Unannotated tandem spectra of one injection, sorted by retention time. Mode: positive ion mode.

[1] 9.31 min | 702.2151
Ion m/z	relative abundance
149.0442	66
167.0527	144
184.0734	1000
223.0641	229
224.0647	72
225.0420	166
266.9964	121
268.9793	74
281.0480	132
285.0072	188
299.0617	563
300.0631	112
301.0577	63
341.0159	148
355.0708	537
356.0721	231
357.0657	106
359.0285	397
360.0296	121
371.0998	168
373.0837	96
429.0833	174

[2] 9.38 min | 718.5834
Ion m/z	relative abundance
109.1003	50
184.0730	1000
264.2710	58
282.2768	115
300.2893	63
538.5190	144
539.5252	64
556.5273	58
575.5031	303
576.5073	152
577.5168	152
578.5138	41

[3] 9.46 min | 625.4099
Ion m/z	relative abundance
477.9922	58
540.0060	146
541.0071	46
558.0156	49
622.0284	1000
623.0336	340

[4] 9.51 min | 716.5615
Ion m/z	relative abundance
184.0744	304
252.2688	239
264.2685	1000
265.2726	231
282.2806	128
506.4927	51
518.4910	146
519.4991	89
536.5056	92
575.5072	195
576.5038	74

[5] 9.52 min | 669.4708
Ion m/z	relative abundance
97.1053	47
100.9549	38
109.1219	35
128.1091	34
135.1172	51
145.0985	36
183.1178	38
189.1113	33
264.2659	47
265.2190	34
282.2782	53
333.2032	122
334.2050	52
337.2747	91
339.2885	74
349.3438	65
356.0806	34
389.2328	107
531.3610	36
569.3821	56
649.6346	41
669.4713	1000

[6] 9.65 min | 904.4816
Ion m/z	relative abundance
104.1063	108
184.0735	141
268.0016	51
284.0020	59
305.9804	1000
306.0273	46
306.9821	117
313.2820	42
339.2839	41
547.7100	42
602.2711	63
904.4793	360

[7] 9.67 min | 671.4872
Ion m/z	relative abundance
98.1098	30
133.1031	35
163.1517	32
171.1392	22
197.1169	22
287.2043	22
307.2386	23
333.1737	23
333.2025	87
338.9503	36
389.2295	62
453.8060	24
457.2924	22
528.4786	23
543.3120	29
569.4163	25
612.4415	23
612.5096	22
643.4877	25
669.0428	22
669.7108	22
671.4843	1000

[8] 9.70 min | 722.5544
Ion m/z	relative abundance
107.0842	20
111.1195	20
129.0563	38
147.1143	21
173.1328	20
184.0732	187
185.1334	20
203.1785	28
266.2817	52
267.2897	24
279.2681	49
361.2748	374
362.2783	58
364.2610	90
365.2615	26
539.5178	22
542.4879	25
583.5106	46
584.5204	19
585.5134	19
720.5180	29
722.5552	1000

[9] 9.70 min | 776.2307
Ion m/z	relative abundance
167.0548	141
184.0727	468
223.0644	344
224.0646	121
225.0421	172
281.0515	125
285.0096	202
297.0821	87
299.0611	598
300.0598	138
301.0629	93
341.0174	106
355.0706	1000
356.0709	279
357.0662	155
359.0286	434
360.0313	93
371.1012	211
372.1010	128
429.0872	240
430.0900	96
635.5408	101

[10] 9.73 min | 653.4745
Ion m/z	relative abundance
179.1893	25
185.0785	34
250.2257	26
264.2695	66
266.2692	26
281.1379	26
282.2896	23
283.2910	26
303.1426	24
311.2493	26
317.2082	281
318.2114	36
318.2408	33
319.2019	24
337.2810	44
356.1117	33
373.2369	98
481.9858	25
487.3930	25
595.4285	32
596.3154	24
653.4728	1000

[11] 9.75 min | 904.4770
Ion m/z	relative abundance
303.9898	73
305.9811	1000
306.9785	110
307.9902	51
602.2643	69
904.4806	338

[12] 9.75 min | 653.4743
Ion m/z	relative abundance
103.0370	33
123.0333	24
177.1305	23
209.1256	26
241.0531	24
252.2743	31
253.2671	26
260.1180	33
264.2672	157
265.2785	52
284.8094	21
317.2093	143
318.2139	42
323.2768	23
337.2743	38
373.2354	77
432.1021	24
436.2870	21
516.1974	21
518.3035	21
653.4750	1000

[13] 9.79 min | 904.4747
Ion m/z	relative abundance
104.1084	50
303.9872	91
305.9802	1000
306.9839	198
307.9791	64
602.2627	61
620.4681	49
635.4582	43
904.4800	333

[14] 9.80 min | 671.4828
Ion m/z	relative abundance
105.0697	1000
119.0517	77
119.0903	76
189.1188	48
231.1213	59
245.0774	63
270.9352	52
282.0602	54
331.1917	60
333.2021	256
334.2059	82
335.2190	57
337.2906	57
339.2851	63
340.3094	49
389.2259	247
413.3276	116
534.3870	48
589.4031	58
653.4556	101
654.4421	82
671.4819	891

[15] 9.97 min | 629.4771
Ion m/z	relative abundance
192.1123	35
221.0033	31
223.0650	84
225.0385	33
229.1951	33
238.1438	28
273.1255	42
281.0527	112
303.0238	41
320.2058	34
355.0703	54
356.0659	45
357.0572	29
363.2212	31
400.9947	33
460.0693	31
499.4474	31
513.0429	29
575.3226	38
596.3168	34
627.4297	35
629.4732	1000

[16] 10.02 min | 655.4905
Ion m/z	relative abundance
93.0751	46
125.1009	63
169.9852	37
184.0796	33
238.1195	33
242.1427	46
264.2684	44
265.2773	166
283.2826	54
310.0283	34
317.2070	257
339.2859	43
353.9340	32
373.2357	49
428.9551	42
615.6436	37
634.6680	33
653.3820	169
653.4227	111
655.4894	1000

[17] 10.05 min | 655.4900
Ion m/z	relative abundance
221.2298	33
264.2656	44
265.2755	51
281.1082	29
309.1673	34
313.2846	36
314.2777	38
317.2057	101
339.2935	42
386.1867	33
623.9623	33
653.3886	141
655.4932	1000

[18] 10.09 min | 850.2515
Ion m/z	relative abundance
167.0554	209
223.0649	258
224.0642	109
225.0414	146
281.0497	182
285.0072	331
299.0624	442
303.0216	127
304.0223	119
341.0183	111
355.0683	1000
356.0718	480
357.0692	374
358.0690	131
359.0302	543
360.0267	300
371.1028	350
372.1039	151
373.0833	207
415.0368	215
429.0910	195
445.1252	165

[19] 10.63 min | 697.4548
Ion m/z	relative abundance
155.0858	56
173.1188	45
303.2342	62
359.2586	53
639.4948	1000
640.4966	130
641.4954	174
694.9746	45

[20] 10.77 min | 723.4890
Ion m/z	relative abundance
184.0755	42
439.2024	251
440.2050	60
441.2079	51
495.2666	1000
496.2650	428
497.2713	89
498.2915	41
551.3292	975
551.4061	46
552.3334	438
553.3276	51
607.3957	964
608.3959	356
609.4073	82
663.4519	431
664.4553	229
665.4717	65
666.4792	48
685.4301	344
686.4272	93

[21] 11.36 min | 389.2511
Ion m/z	relative abundance
166.0717	50
198.0099	44
235.2160	61
251.0701	45
265.1124	38
353.2953	39
387.2293	256
387.2747	156
389.2511	1000

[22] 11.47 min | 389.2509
Ion m/z	relative abundance
92.0640	106
139.0389	83
187.0363	51
211.0941	53
257.0352	60
271.1118	66
294.1118	57
387.2343	165
387.2827	92
389.2525	1000

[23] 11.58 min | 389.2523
Ion m/z	relative abundance
119.9900	51
219.0238	57
323.9496	56
372.2569	52
387.2633	173
389.2495	1000

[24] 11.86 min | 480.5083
Ion m/z	relative abundance
82.9452	23
102.0924	19
116.1046	19
191.0641	21
228.2270	40
228.2483	42
256.2642	107
299.0626	22
299.3084	18
323.0966	23
370.1850	18
421.2471	19
480.5121	1000

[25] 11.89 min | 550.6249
Ion m/z	relative abundance
129.9887	60
168.9578	60
261.1273	50
304.9651	55
328.0417	50
364.3412	57
493.3133	56
550.6282	1000

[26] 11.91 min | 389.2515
Ion m/z	relative abundance
121.0938	39
201.0647	41
222.0913	38
305.3030	39
331.0729	41
387.1922	51
387.2346	148
387.2725	74
389.2499	1000

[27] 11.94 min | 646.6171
Ion m/z	relative abundance
121.1037	51
225.0631	54
250.2560	100
252.2690	177
262.2518	464
264.2680	1000
265.2681	121
266.2768	51
280.2667	116
281.2670	63
282.2775	384
325.1595	65
610.6182	57
628.6035	114

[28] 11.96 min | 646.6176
Ion m/z	relative abundance
172.0571	54
211.0770	43
219.1247	43
225.8754	63
262.2477	235
264.2675	1000
265.2697	78
280.2647	134
385.1281	44
587.0295	47
610.5969	64

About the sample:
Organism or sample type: Mus musculus
Instrument: impact
Extract: methanol-water (1:1)
Method: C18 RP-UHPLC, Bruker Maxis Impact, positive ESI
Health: colorectal cancer
Material: caecum tissue
Project: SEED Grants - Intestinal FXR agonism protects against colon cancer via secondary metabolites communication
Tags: SEED Grants, Mouse, GNPS, Metabolomics
